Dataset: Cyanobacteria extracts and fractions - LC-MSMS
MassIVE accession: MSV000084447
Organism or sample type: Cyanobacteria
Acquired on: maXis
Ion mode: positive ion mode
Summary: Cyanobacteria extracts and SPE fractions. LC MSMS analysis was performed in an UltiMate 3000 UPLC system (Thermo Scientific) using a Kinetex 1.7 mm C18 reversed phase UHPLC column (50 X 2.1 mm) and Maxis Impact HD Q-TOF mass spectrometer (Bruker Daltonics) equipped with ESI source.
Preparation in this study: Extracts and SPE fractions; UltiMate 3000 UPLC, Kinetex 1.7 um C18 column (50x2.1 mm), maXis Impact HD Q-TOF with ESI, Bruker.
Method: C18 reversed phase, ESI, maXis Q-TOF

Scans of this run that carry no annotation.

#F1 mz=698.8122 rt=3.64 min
# Peak m/z	intensity
139.013	147
140.083	1000
141.085	117
166.062	128
168.079	607
169.083	144
185.024	94
186.093	86
187.103	91
208.075	121
215.102	275
223.127	135
243.101	105
336.100	241
385.222	78
436.238	228
505.230	84
575.785	71
581.736	112
606.223	93
638.769	126
639.272	107
644.009	114
659.794	139
660.301	116
673.791	331
674.300	123
680.795	83

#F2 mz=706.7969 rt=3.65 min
# Peak m/z	intensity
140.081	55
166.064	52
208.075	41
454.673	67
504.208	69
513.215	1000
513.717	540
514.220	196
514.722	85
522.227	41
522.722	46
598.232	255
598.731	187
599.232	49
605.774	548
606.273	370
606.773	131
607.272	45
608.781	131
609.282	102
614.244	336
614.745	324
615.241	103
644.010	183
690.782	75
694.295	43
706.797	817

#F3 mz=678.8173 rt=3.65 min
# Peak m/z	intensity
70.035	108
140.083	856
166.064	165
168.081	1000
186.093	161
215.100	482
216.105	124
243.097	193
251.120	201
334.165	192
336.099	687
352.182	113
417.208	295
436.241	396
437.234	119
451.251	143
467.253	216
481.192	122
481.256	126
494.138	112
551.115	126
552.114	281
553.114	216
554.109	106
584.113	130
602.319	110
648.808	150
676.667	121

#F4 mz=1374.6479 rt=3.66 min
# Peak m/z	intensity
140.083	124
168.081	550
223.126	159
243.098	309
251.123	134
334.166	363
408.240	199
417.208	137
436.182	274
436.240	1000
437.244	269
519.278	95
602.318	360
603.315	154
606.209	402
607.212	189
638.236	113
689.242	165
719.398	120
889.367	100
1139.501	95
1154.593	591
1155.593	403
1156.602	125
1324.614	588
1325.614	452
1326.614	254
1357.655	105

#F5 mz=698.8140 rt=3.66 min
# Peak m/z	intensity
124.996	107
139.018	140
140.084	1000
141.085	75
168.080	739
185.024	116
186.097	104
208.077	92
215.099	161
220.113	79
223.129	104
241.141	86
243.097	285
251.123	83
336.100	200
436.241	209
505.727	119
574.779	84
606.207	102
638.772	113
639.282	113
644.015	147
655.783	94
656.282	93
659.796	117
660.293	135
673.793	125
674.297	159

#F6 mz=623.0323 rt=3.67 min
# Peak m/z	intensity
125.966	36
269.924	41
289.932	59
290.917	43
331.944	104
351.950	82
353.945	46
373.957	47
393.963	191
413.972	116
415.965	112
455.983	160
457.979	37
475.990	180
477.985	326
540.004	857
541.006	99
558.015	286
623.032	1000

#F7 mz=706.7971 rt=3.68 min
# Peak m/z	intensity
140.083	54
367.139	55
454.677	65
504.714	52
513.215	1000
513.716	536
514.221	204
515.207	47
516.221	44
522.226	44
598.228	277
598.728	185
599.228	96
605.769	407
606.274	350
606.773	155
608.786	90
609.783	41
614.243	551
614.742	294
615.244	175
615.741	49
644.010	182
690.780	49
691.290	75
693.795	84
706.798	953

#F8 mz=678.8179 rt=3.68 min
# Peak m/z	intensity
139.013	111
140.083	1000
166.065	117
168.080	850
169.086	146
170.075	100
187.097	98
215.101	130
223.129	99
226.070	137
243.099	177
251.126	212
266.136	108
326.128	83
334.168	139
336.097	700
350.119	100
360.186	93
368.117	129
417.209	358
418.205	97
436.237	468
467.249	208
481.171	101
481.249	197
552.608	96
553.623	106
614.287	95

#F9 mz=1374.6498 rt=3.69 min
# Peak m/z	intensity
140.084	171
168.081	369
215.101	75
243.098	145
251.122	98
326.141	103
334.165	302
336.096	110
408.242	87
417.207	75
436.180	212
436.239	1000
437.243	207
519.221	84
602.317	244
603.321	91
606.205	335
607.213	113
638.233	78
689.253	107
1154.588	349
1155.589	263
1156.593	110
1324.609	427
1325.606	389
1326.611	156
1356.644	94
1357.660	96

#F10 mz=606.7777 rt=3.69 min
# Peak m/z	intensity
150.069	740
151.073	138
293.107	240
308.118	475
309.122	108
353.141	101
367.138	151
455.175	97
455.682	397
456.184	243
464.685	198
465.195	127
505.217	792
505.721	476
506.217	174
513.215	1000
513.718	555
514.221	960
514.723	595
515.222	162
541.208	233
548.239	205
548.737	115
549.241	123
597.775	283
598.275	288
600.783	150
606.777	583

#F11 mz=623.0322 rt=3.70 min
# Peak m/z	intensity
269.923	36
289.931	48
331.944	91
351.950	66
353.946	44
373.955	38
393.963	195
395.959	47
413.971	120
415.967	108
455.982	167
457.978	51
475.990	204
477.985	328
540.004	811
541.007	95
558.016	250
623.032	1000

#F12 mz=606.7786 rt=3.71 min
# Peak m/z	intensity
140.083	105
150.068	465
166.066	101
293.109	83
308.116	444
309.118	61
344.134	96
353.140	66
367.132	80
376.146	77
446.678	72
454.674	157
455.680	260
456.183	85
504.712	69
505.219	299
505.716	209
506.222	60
513.215	1000
513.717	574
514.221	605
514.725	446
515.228	160
541.212	140
548.238	120
597.770	205
598.274	172
606.775	443

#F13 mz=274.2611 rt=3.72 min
# Peak m/z	intensity
70.034	23
84.930	46
88.045	84
99.959	57
102.066	34
106.059	41
152.926	45
170.938	30
171.101	20
210.931	21
212.218	41
214.900	21
228.939	19
230.233	66
254.233	105
255.254	21
256.249	187
257.252	44
274.261	1000

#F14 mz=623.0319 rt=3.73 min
# Peak m/z	intensity
287.936	38
289.930	54
291.927	41
331.944	87
351.950	68
373.956	41
393.962	210
395.959	39
413.971	132
415.966	114
455.982	181
457.979	54
475.989	187
477.985	345
540.004	846
541.007	91
558.016	308
623.032	1000

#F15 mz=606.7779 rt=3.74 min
# Peak m/z	intensity
140.083	180
150.069	323
166.065	126
168.082	155
308.116	323
309.117	75
334.169	93
353.133	95
367.141	86
454.667	89
455.175	165
455.683	169
464.692	132
504.215	79
505.218	344
505.717	228
512.206	136
513.215	1000
513.718	645
514.219	460
514.722	264
515.225	301
515.712	111
541.205	85
548.725	84
597.774	230
598.264	123
606.776	273

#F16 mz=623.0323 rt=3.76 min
# Peak m/z	intensity
289.930	39
291.926	34
331.944	92
351.952	57
353.948	38
373.956	46
393.963	138
413.971	95
415.967	102
455.982	133
457.977	47
475.989	157
477.985	290
478.984	33
540.004	736
541.006	79
558.015	234
623.032	1000

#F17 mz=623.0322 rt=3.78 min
# Peak m/z	intensity
289.932	41
329.947	36
331.943	88
351.950	57
353.949	38
393.964	161
413.971	133
415.965	105
455.983	159
457.978	43
475.989	187
477.986	313
478.983	39
540.004	808
541.006	93
558.014	273
559.017	36
623.032	1000

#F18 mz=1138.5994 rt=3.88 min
# Peak m/z	intensity
140.083	290
141.085	56
168.081	1000
169.085	109
223.130	100
241.137	57
251.123	126
334.166	596
335.174	92
408.243	120
417.211	45
418.205	49
436.239	768
437.238	235
438.245	53
519.273	41
602.320	313
603.324	177
604.329	58
1021.508	63

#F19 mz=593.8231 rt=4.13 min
# Peak m/z	intensity
140.083	569
150.069	485
151.072	106
168.080	1000
170.075	348
186.091	102
187.104	105
215.099	376
216.107	93
243.099	225
251.124	312
252.126	126
295.155	196
308.121	107
308.149	103
324.181	163
334.168	204
340.191	96
352.177	389
401.251	98
418.738	111
432.741	259
433.240	176
436.238	342
447.247	139
465.267	140
535.277	97
537.286	111

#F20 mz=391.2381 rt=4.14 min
# Peak m/z	intensity
152.870	66
158.906	58
182.089	51
267.072	51
283.069	50
286.161	66
287.113	64
304.116	48
305.135	106
311.936	59
321.129	53
331.151	58
349.157	61
356.248	48
391.237	1000

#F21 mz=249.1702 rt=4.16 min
# Peak m/z	intensity
67.022	113
77.007	183
79.022	324
81.040	130
84.929	98
91.025	796
92.030	84
93.041	1000
95.056	117
105.043	722
107.058	276
115.028	85
117.044	148
119.059	596
121.077	101
128.037	100
129.047	176
131.060	300
133.077	453
135.092	132
145.077	194
146.085	105
147.056	104
147.094	275
149.075	110
161.074	108
161.113	97
213.148	85

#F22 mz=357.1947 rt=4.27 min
# Peak m/z	intensity
90.946	33
105.044	41
129.047	39
131.055	33
145.076	42
155.059	35
159.061	40
162.899	33
173.112	42
198.923	41
203.091	33
219.037	36
235.052	55
291.108	36
340.191	68
355.177	51
357.194	1000

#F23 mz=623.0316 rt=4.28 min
# Peak m/z	intensity
289.931	52
291.928	36
331.944	111
351.951	74
393.962	194
413.970	116
415.967	90
455.982	171
457.977	53
475.989	188
477.984	319
540.004	899
541.004	88
558.015	282
623.032	1000

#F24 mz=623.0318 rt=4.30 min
# Peak m/z	intensity
289.930	62
329.949	38
331.945	100
351.952	66
353.946	40
373.955	38
393.964	181
413.971	123
415.966	112
455.982	150
457.979	51
475.990	170
477.985	319
478.985	39
540.003	873
541.008	86
558.016	265
623.031	1000

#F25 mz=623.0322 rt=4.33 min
# Peak m/z	intensity
289.932	51
291.926	37
331.943	75
351.952	62
393.963	179
413.970	88
415.967	86
455.983	139
457.979	50
475.990	167
477.985	285
540.004	746
541.007	83
558.015	249
623.032	1000

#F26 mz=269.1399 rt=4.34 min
# Peak m/z	intensity
81.040	219
91.026	300
93.042	225
95.057	203
105.042	177
107.057	200
115.027	160
117.044	252
121.075	154
128.036	206
129.045	411
131.061	209
141.047	361
143.062	320
145.042	151
152.039	417
153.046	452
154.055	140
155.063	335
165.048	459
166.055	335
167.064	1000
178.059	149
179.065	276
180.073	203
181.081	447
195.096	190
209.115	475

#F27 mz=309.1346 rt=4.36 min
# Peak m/z	intensity
84.999	56
107.057	70
110.949	89
112.968	53
121.040	60
125.075	95
128.036	62
129.046	98
133.075	89
156.073	57
166.012	88
166.059	65
167.017	68
167.061	102
179.067	90
181.075	56
184.027	86
202.032	85
209.095	55
210.980	61
222.111	60
224.056	92
237.065	70
238.113	60
282.173	81
289.133	609
307.147	1000
309.134	95

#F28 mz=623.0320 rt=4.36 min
# Peak m/z	intensity
287.936	40
289.931	37
331.945	99
351.951	60
357.197	41
393.963	170
413.970	97
415.964	95
455.983	138
457.978	42
475.990	166
477.985	304
540.004	852
541.006	83
558.016	262
623.032	1000

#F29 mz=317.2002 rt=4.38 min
# Peak m/z	intensity
79.024	225
91.025	502
93.041	504
95.057	158
105.043	503
107.058	290
117.044	674
119.059	340
121.038	170
121.075	293
129.045	361
131.061	1000
133.041	164
133.076	273
135.056	258
141.046	203
143.062	498
145.078	365
147.095	158
149.074	338
155.063	265
157.079	221
159.057	301
169.079	326
171.097	250
173.113	177
177.072	162
183.098	166

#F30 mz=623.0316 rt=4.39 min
# Peak m/z	intensity
289.931	46
291.926	44
331.944	91
351.952	60
357.195	60
393.963	180
413.969	114
415.967	104
455.984	148
475.990	154
477.986	298
540.003	790
541.007	93
558.015	249
623.032	1000

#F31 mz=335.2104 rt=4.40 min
# Peak m/z	intensity
79.023	438
91.025	442
93.042	558
105.042	650
107.058	359
117.043	1000
119.059	771
121.077	340
128.036	296
129.044	644
131.061	869
133.077	663
135.057	364
141.046	396
143.062	838
145.078	667
147.056	275
147.092	315
149.074	272
155.063	462
157.078	589
159.059	400
159.094	445
169.081	388
171.096	513
183.097	423
185.109	251
335.212	666

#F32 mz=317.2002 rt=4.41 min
# Peak m/z	intensity
91.026	344
93.041	515
105.043	688
107.021	234
107.058	275
117.043	612
119.060	487
121.076	302
128.037	177
129.045	321
131.061	1000
133.076	254
135.055	352
143.061	436
145.078	530
147.059	206
149.072	299
155.063	297
157.079	407
159.058	385
159.095	241
161.074	252
169.080	278
171.095	279
173.077	200
173.116	189
183.097	204
197.114	180

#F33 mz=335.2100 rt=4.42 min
# Peak m/z	intensity
91.026	154
93.042	234
95.056	155
97.036	125
105.041	245
107.059	141
109.038	141
109.075	99
117.044	164
119.060	138
121.038	90
121.075	142
129.046	131
131.062	225
133.076	115
135.056	145
143.061	92
145.078	145
147.095	171
151.095	96
157.079	114
165.105	212
173.111	118
177.108	86
289.240	258
317.236	318
318.238	104
335.208	1000

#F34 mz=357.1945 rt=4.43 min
# Peak m/z	intensity
81.040	35
106.046	36
131.058	48
147.094	42
159.094	41
162.898	41
173.037	39
191.062	32
201.069	41
205.063	37
219.079	35
224.922	37
233.032	42
235.079	106
241.053	40
301.135	31
339.185	28
355.178	35
357.195	1000

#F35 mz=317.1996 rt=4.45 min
# Peak m/z	intensity
79.023	321
81.040	233
91.025	563
93.041	466
105.043	438
107.021	209
107.058	433
117.044	546
119.059	435
121.074	298
129.045	353
131.060	1000
133.041	242
133.077	297
135.057	290
143.062	233
145.078	523
147.056	179
147.093	229
149.072	225
155.061	224
157.080	280
159.058	270
159.095	277
169.080	251
171.096	236
177.071	225
183.097	288

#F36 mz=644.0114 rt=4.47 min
# Peak m/z	intensity
253.064	170
285.090	78
314.137	137
331.178	671
332.180	278
333.185	96
335.151	78
335.208	375
336.212	132
337.164	369
338.166	103
339.183	78
348.149	111
349.161	124
349.191	117
351.182	122
353.159	1000
354.163	231
365.152	190
366.154	70
369.188	175
375.179	123
379.173	92
385.173	64
393.184	89
395.115	70
609.327	123
644.007	164

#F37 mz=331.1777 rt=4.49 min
# Peak m/z	intensity
91.026	137
97.940	229
105.045	102
110.949	106
124.964	63
132.969	81
137.004	66
137.037	69
157.077	118
159.095	98
175.007	69
179.018	88
197.029	119
197.115	75
198.037	68
203.019	77
203.042	81
210.036	121
221.071	69
239.081	81
241.062	66
243.052	93
261.066	106
263.082	66
279.077	107
313.136	1000
314.141	233
331.175	748

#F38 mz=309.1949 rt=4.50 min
# Peak m/z	intensity
67.021	48
79.024	83
81.039	71
91.024	99
93.040	49
95.020	45
95.056	54
97.072	79
105.043	133
107.057	122
109.075	87
111.018	45
119.060	46
121.040	51
121.076	58
123.054	70
125.070	61
129.045	82
131.060	79
137.035	82
145.080	78
147.056	65
163.092	51
175.092	60
223.115	354
273.174	52
291.183	1000
292.185	171

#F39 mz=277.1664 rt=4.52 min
# Peak m/z	intensity
79.023	131
81.039	191
91.026	358
93.040	181
95.057	59
99.960	72
105.042	380
107.058	236
109.040	151
117.044	67
119.059	260
121.078	100
128.038	67
129.045	67
131.062	260
133.076	260
135.057	71
135.092	134
137.036	1000
143.061	64
145.076	187
147.093	106
151.052	59
159.094	77
161.111	59
163.089	68
173.114	72
275.191	73

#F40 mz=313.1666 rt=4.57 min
# Peak m/z	intensity
91.026	41
95.055	44
105.043	58
107.058	45
145.077	63
171.095	40
207.016	252
208.009	42
223.045	213
225.027	1000
226.028	61
227.011	55
266.991	64
283.016	124
284.022	50
293.199	343
294.203	42
299.050	149

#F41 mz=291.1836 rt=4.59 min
# Peak m/z	intensity
91.025	783
92.028	239
95.020	601
105.044	431
107.022	465
109.073	220
117.045	535
121.038	991
129.045	330
131.060	358
133.076	343
143.062	289
145.042	226
145.078	475
146.049	308
147.092	330
149.074	490
154.054	305
157.079	425
161.076	220
165.107	409
169.081	582
177.107	437
183.097	330
187.091	799
237.131	226
289.162	513
291.183	1000

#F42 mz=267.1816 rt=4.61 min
# Peak m/z	intensity
67.022	330
79.024	381
81.002	139
81.040	776
91.025	1000
93.041	721
95.057	584
97.036	143
101.032	183
105.042	944
107.059	476
109.075	258
117.044	231
119.060	624
121.075	451
123.055	237
125.035	167
131.060	170
133.077	951
135.093	242
137.074	165
143.060	169
145.079	178
147.094	692
161.111	286
171.096	191
203.161	290
249.169	163

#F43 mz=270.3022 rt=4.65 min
# Peak m/z	intensity
102.100	28
184.184	22
186.202	247
187.207	39
270.301	1000

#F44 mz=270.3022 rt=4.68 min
# Peak m/z	intensity
91.026	18
102.101	17
184.186	35
186.202	315
187.205	24
270.302	1000

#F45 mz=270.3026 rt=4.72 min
# Peak m/z	intensity
84.925	27
85.072	22
95.057	15
102.100	21
105.042	26
111.090	18
118.965	21
119.062	21
131.063	16
158.907	15
159.058	25
178.913	16
184.185	37
186.201	286
187.207	37
270.302	1000

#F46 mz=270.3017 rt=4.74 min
# Peak m/z	intensity
81.040	41
84.930	22
97.073	21
107.061	18
129.042	17
145.078	19
154.000	23
174.877	26
186.202	256
187.206	18
208.095	19
224.922	20
226.238	29
228.961	19
252.925	23
270.302	1000

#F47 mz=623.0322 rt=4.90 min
# Peak m/z	intensity
289.930	58
290.917	38
331.944	104
351.951	69
353.948	36
393.964	185
395.956	35
413.971	104
415.966	93
455.982	165
457.981	38
475.989	190
477.984	294
478.983	42
540.003	827
541.007	100
558.015	259
623.032	1000

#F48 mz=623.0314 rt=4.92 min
# Peak m/z	intensity
269.924	43
289.933	53
290.915	41
331.944	103
351.951	79
353.948	43
393.964	196
413.971	128
415.967	137
455.982	176
457.978	62
475.990	173
477.985	343
478.986	40
540.004	792
541.006	95
558.015	306
623.031	1000

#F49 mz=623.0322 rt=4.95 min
# Peak m/z	intensity
289.931	61
309.940	37
329.947	39
331.944	94
351.951	75
353.948	42
373.955	42
393.963	183
413.970	111
415.966	140
455.983	154
457.977	57
475.990	191
477.985	319
540.004	912
541.007	89
558.015	313
623.032	1000

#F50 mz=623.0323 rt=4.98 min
# Peak m/z	intensity
269.924	43
289.931	49
290.914	36
329.947	36
331.942	105
351.952	76
353.946	46
373.957	35
393.964	176
413.970	118
415.966	98
455.983	162
457.977	56
475.989	164
477.985	325
540.004	834
541.006	89
558.015	283
559.016	37
623.031	1000

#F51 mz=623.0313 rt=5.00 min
# Peak m/z	intensity
269.925	44
289.932	56
290.918	40
291.927	40
331.944	82
351.951	73
393.963	169
413.971	111
415.967	95
455.983	155
457.979	54
475.989	169
477.985	330
540.003	832
541.008	99
558.015	271
623.032	1000
